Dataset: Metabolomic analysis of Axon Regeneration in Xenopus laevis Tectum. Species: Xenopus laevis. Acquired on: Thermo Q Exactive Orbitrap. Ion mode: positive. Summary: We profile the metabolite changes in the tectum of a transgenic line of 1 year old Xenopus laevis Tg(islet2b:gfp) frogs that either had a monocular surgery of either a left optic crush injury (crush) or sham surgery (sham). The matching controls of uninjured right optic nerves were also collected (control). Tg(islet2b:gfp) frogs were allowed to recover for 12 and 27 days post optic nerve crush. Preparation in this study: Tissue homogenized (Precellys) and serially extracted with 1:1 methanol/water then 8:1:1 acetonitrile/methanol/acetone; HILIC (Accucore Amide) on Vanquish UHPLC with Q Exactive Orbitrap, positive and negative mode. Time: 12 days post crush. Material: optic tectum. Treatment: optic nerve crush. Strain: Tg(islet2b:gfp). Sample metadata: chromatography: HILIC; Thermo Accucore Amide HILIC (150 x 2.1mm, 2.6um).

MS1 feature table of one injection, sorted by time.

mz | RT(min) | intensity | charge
326.3409 | 2.59 | 1.5e5 | -
200.2368 | 2.59 | 1.4e5 | -
416.2478 | 2.59 | 1.4e5 | -
786.4741 | 2.59 | 1.4e5 | -
789.3822 | 2.59 | 1.4e5 | -
206.1899 | 2.59 | 1.4e5 | -
106.0864 | 2.59 | 1.4e5 | -
512.4143 | 2.59 | 1.3e5 | -
87.7089 | 2.59 | 1.3e5 | -
358.2335 | 2.59 | 1.2e5 | -
548.3629 | 2.59 | 1.2e5 | -
286.3095 | 2.59 | 1.2e5 | -
87.7065 | 2.59 | 1.2e5 | -
360.2885 | 2.70 | 1.8e6 | 1
432.2790 | 2.70 | 1.8e6 | 1
154.0719 | 2.70 | 1.8e6 | 1
388.2528 | 2.70 | 1.8e6 | 1
344.2268 | 2.70 | 1.7e6 | 1
146.1172 | 2.70 | 1.6e6 | -
279.0925 | 2.70 | 1.5e6 | 1
337.2394 | 2.70 | 1.5e6 | -
316.2109 | 2.70 | 1.5e6 | 1
175.0013 | 2.70 | 1.5e6 | -
159.0273 | 2.70 | 1.5e6 | -
79.9902 | 2.70 | 1.4e6 | -
362.3041 | 2.70 | 1.4e6 | 1
105.1105 | 2.70 | 1.3e6 | -
178.0719 | 2.70 | 1.3e6 | -
300.3251 | 2.70 | 1.3e6 | 1
300.2007 | 2.70 | 1.2e6 | 1
785.4911 | 2.70 | 1.1e6 | -
305.1561 | 2.70 | 1.1e6 | -
88.1124 | 2.70 | 1.1e6 | -
100.1123 | 2.70 | 1.1e6 | -
261.1301 | 2.70 | 1.0e6 | -
167.1539 | 2.70 | 1.0e6 | -
233.2006 | 2.70 | 9.5e5 | 1
318.2781 | 2.70 | 9.2e5 | 1
409.1821 | 2.70 | 9.0e5 | -
119.0854 | 2.70 | 8.9e5 | -
318.2912 | 2.70 | 8.5e5 | 1
390.3353 | 2.70 | 8.5e5 | 1
365.1561 | 2.70 | 8.4e5 | -
217.1041 | 2.70 | 8.3e5 | -
453.2081 | 2.70 | 8.1e5 | -
388.3197 | 2.70 | 8.0e5 | 1
741.4651 | 2.70 | 8.0e5 | -
349.1821 | 2.70 | 7.8e5 | -
256.1746 | 2.70 | 7.3e5 | -
272.2575 | 2.70 | 7.3e5 | -
200.0538 | 2.70 | 7.3e5 | -
282.3147 | 2.70 | 7.1e5 | -
497.2343 | 2.70 | 6.6e5 | -
805.4169 | 2.70 | 6.5e5 | 1
376.3561 | 2.70 | 6.5e5 | 1
263.0881 | 2.70 | 6.5e5 | -
298.1851 | 2.70 | 6.1e5 | -
352.1813 | 2.70 | 6.1e5 | -
541.2604 | 2.70 | 5.8e5 | -
118.1226 | 2.70 | 5.5e5 | -
321.1300 | 2.70 | 5.5e5 | -
423.2736 | 2.70 | 5.4e5 | -
393.2081 | 2.70 | 5.4e5 | -
620.4349 | 2.70 | 5.3e5 | -
437.2344 | 2.70 | 5.3e5 | -
585.2864 | 2.70 | 5.2e5 | 1
272.0994 | 2.70 | 5.2e5 | -
324.1501 | 2.70 | 5.0e5 | 1
228.2680 | 2.70 | 5.0e5 | -
91.0544 | 2.70 | 5.0e5 | -
203.1749 | 2.70 | 4.9e5 | -
141.1383 | 2.70 | 4.7e5 | -
118.0862 | 2.70 | 4.7e5 | -
673.3387 | 2.70 | 4.6e5 | -
717.3650 | 2.70 | 4.6e5 | -
273.1664 | 2.70 | 4.5e5 | -
139.1226 | 2.70 | 4.5e5 | -
87.0920 | 2.70 | 4.4e5 | -
761.3908 | 2.70 | 4.3e5 | 1
368.4239 | 2.70 | 4.3e5 | -
849.4430 | 2.70 | 4.1e5 | 1
277.1041 | 2.70 | 4.1e5 | -
388.3926 | 2.70 | 4.0e5 | -
81.0452 | 2.70 | 4.0e5 | -
565.3607 | 2.70 | 4.0e5 | -
212.1487 | 2.70 | 3.9e5 | -
95.0607 | 2.70 | 3.7e5 | -
330.3144 | 2.70 | 3.7e5 | -
629.3127 | 2.70 | 3.7e5 | 1
481.2604 | 2.70 | 3.6e5 | -
326.3772 | 2.70 | 3.6e5 | 1
525.2866 | 2.70 | 3.5e5 | -
328.2318 | 2.70 | 3.5e5 | -
789.4426 | 2.70 | 3.5e5 | 1
123.0790 | 2.70 | 3.4e5 | -
195.0984 | 2.70 | 3.4e5 | -
308.2422 | 2.70 | 3.3e5 | -
240.1798 | 2.70 | 3.3e5 | -
132.1017 | 2.70 | 3.3e5 | -
314.3044 | 2.70 | 3.1e5 | -
